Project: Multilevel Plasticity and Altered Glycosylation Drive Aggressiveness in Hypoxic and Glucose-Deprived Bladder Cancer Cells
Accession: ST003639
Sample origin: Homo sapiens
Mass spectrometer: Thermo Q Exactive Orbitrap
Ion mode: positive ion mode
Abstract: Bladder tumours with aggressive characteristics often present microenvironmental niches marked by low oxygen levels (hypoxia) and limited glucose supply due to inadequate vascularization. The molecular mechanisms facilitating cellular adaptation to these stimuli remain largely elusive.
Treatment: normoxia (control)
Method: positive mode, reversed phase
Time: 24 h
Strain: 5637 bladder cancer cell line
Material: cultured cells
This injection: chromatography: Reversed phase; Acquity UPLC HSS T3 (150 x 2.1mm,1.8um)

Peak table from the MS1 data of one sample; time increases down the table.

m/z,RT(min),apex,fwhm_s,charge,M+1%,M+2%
148.1121,7.82,5.6e4,76,-,-,-
117.0913,7.82,5.5e4,39,-,-,-
168.1383,7.82,5.4e4,9,-,-,-
172.1333,7.82,4.3e4,9,-,-,-
174.1898,7.82,4.2e4,12,-,-,-
174.1200,7.82,4.1e4,17,-,-,-
149.0172,7.82,4.1e4,10,-,-,-
580.2918,7.84,1.4e5,7,-,-,-
295.6480,7.84,1.3e5,8,-,-,-
280.1713,7.84,1.2e5,7,-,-,-
309.6230,7.84,1.0e5,8,-,-,-
413.2789,7.84,8.3e4,69,-,-,-
518.3218,7.84,7.8e4,7,-,-,-
514.4828,7.84,6.8e4,82,-,-,-
247.2267,7.84,5.9e4,7,-,-,-
170.1176,7.84,5.9e4,83,-,-,-
183.1380,7.84,5.7e4,22,-,-,-
169.0090,7.84,5.1e4,31,-,-,-
247.2057,7.84,4.6e4,14,-,-,-
327.0780,7.86,3.5e5,7,-,-,-
94.5474,7.86,1.4e5,56,-,-,-
124.0759,7.86,5.6e4,87,-,-,-
273.9548,7.86,5.6e4,38,-,-,-
371.2644,7.89,1.8e5,92,-,-,-
372.2723,7.89,1.0e5,141,-,-,-
98.9847,7.89,9.9e4,8,-,-,-
134.0635,7.89,9.9e4,29,-,-,-
211.1093,7.89,8.8e4,8,-,-,-
126.0244,7.89,5.6e4,35,-,-,-
546.3552,7.89,4.9e4,5,-,-,-
383.7890,7.89,4.4e4,20,-,-,-
322.2011,7.91,1.3e5,17,-,-,-
309.2058,7.91,9.9e4,5,-,-,-
214.2165,7.91,9.5e4,12,-,-,-
143.0492,7.91,7.3e4,15,-,-,-
372.7461,7.91,6.5e4,93,-,-,-
90.0749,7.91,6.0e4,44,-,-,-
385.9021,7.91,5.6e4,60,-,-,-
206.1176,7.91,5.5e4,75,-,-,-
498.4599,7.93,5.5e4,12,-,-,-
91.0549,7.93,4.1e4,12,-,-,-
282.9045,7.93,4.1e4,16,-,-,-
280.6547,7.95,3.3e5,8,-,-,-
109.0228,7.97,1.4e5,20,-,-,-
102.0378,7.97,5.5e4,21,-,-,-
177.0911,7.97,5.4e4,87,-,-,-
393.2419,7.97,5.0e4,15,-,-,-
399.2642,8.00,9.4e4,96,-,-,-
109.0845,8.00,6.4e4,71,-,-,-
172.1526,8.00,5.9e4,17,-,-,-
143.0108,8.00,5.2e4,29,-,-,-
202.0134,8.00,4.8e4,12,-,-,-
174.1355,8.00,4.6e4,19,-,-,-
125.9910,8.00,4.5e4,9,-,-,-
149.0294,8.00,4.2e4,17,-,-,-
399.7697,8.02,3.2e5,97,2,52,-
296.9712,8.02,2.2e5,119,-,-,-
327.1565,8.02,1.4e5,9,-,-,-
178.1590,8.02,4.9e4,13,-,-,-
412.7773,8.04,1.6e5,78,-,-,-
391.7787,8.04,1.3e5,78,2,40,-
103.0393,8.04,1.0e5,12,-,-,-
273.1484,8.04,9.4e4,9,-,-,-
235.2056,8.04,4.4e4,18,-,-,-
447.3467,8.06,7.0e4,81,-,-,-
240.1804,8.06,5.6e4,56,-,-,-
168.0102,8.06,5.1e4,31,-,-,-
271.1879,8.06,4.9e4,8,-,-,-
148.9746,8.06,3.9e4,20,-,-,-
434.3392,8.08,2.3e5,17,1,25,-
287.1980,8.08,2.0e5,8,-,-,-
247.2056,8.08,1.3e5,8,-,-,-
313.9608,8.08,6.7e4,107,-,-,-
312.3622,8.08,5.4e4,11,-,-,-
136.0162,8.11,1.7e5,60,-,-,-
259.6313,8.11,1.5e5,7,-,-,-
280.1453,8.11,8.5e4,5,-,-,-
533.4543,8.11,7.1e4,50,-,-,-
159.1169,8.11,6.4e4,12,-,-,-
253.2161,8.11,6.0e4,11,-,-,-
114.0875,8.11,3.7e4,8,-,-,-
249.1848,8.13,2.2e5,9,-,-,-
259.1392,8.13,1.8e5,7,-,-,-
235.1692,8.13,1.5e5,12,-,-,-
164.1264,8.13,7.4e4,119,-,-,-
167.0703,8.13,5.1e4,8,-,-,-
175.0815,8.13,4.3e4,15,-,-,-
392.2880,8.13,4.3e4,8,-,-,-
177.1023,8.15,5.6e4,11,-,-,-
149.0715,8.15,4.2e4,13,-,-,-
219.1126,8.17,4.7e4,11,-,-,-
288.1424,8.19,1.6e5,8,2,56,-
606.3073,8.19,1.2e5,8,-,-,-
544.3373,8.19,1.1e5,8,-,-,-
272.6659,8.19,9.1e4,5,-,-,-
322.6307,8.19,9.1e4,8,-,-,-
102.0379,8.19,5.0e4,8,-,-,-
147.0917,8.19,5.0e4,35,-,-,-
482.3605,8.22,2.9e5,9,1,30,-
260.6573,8.22,7.0e4,7,-,-,-
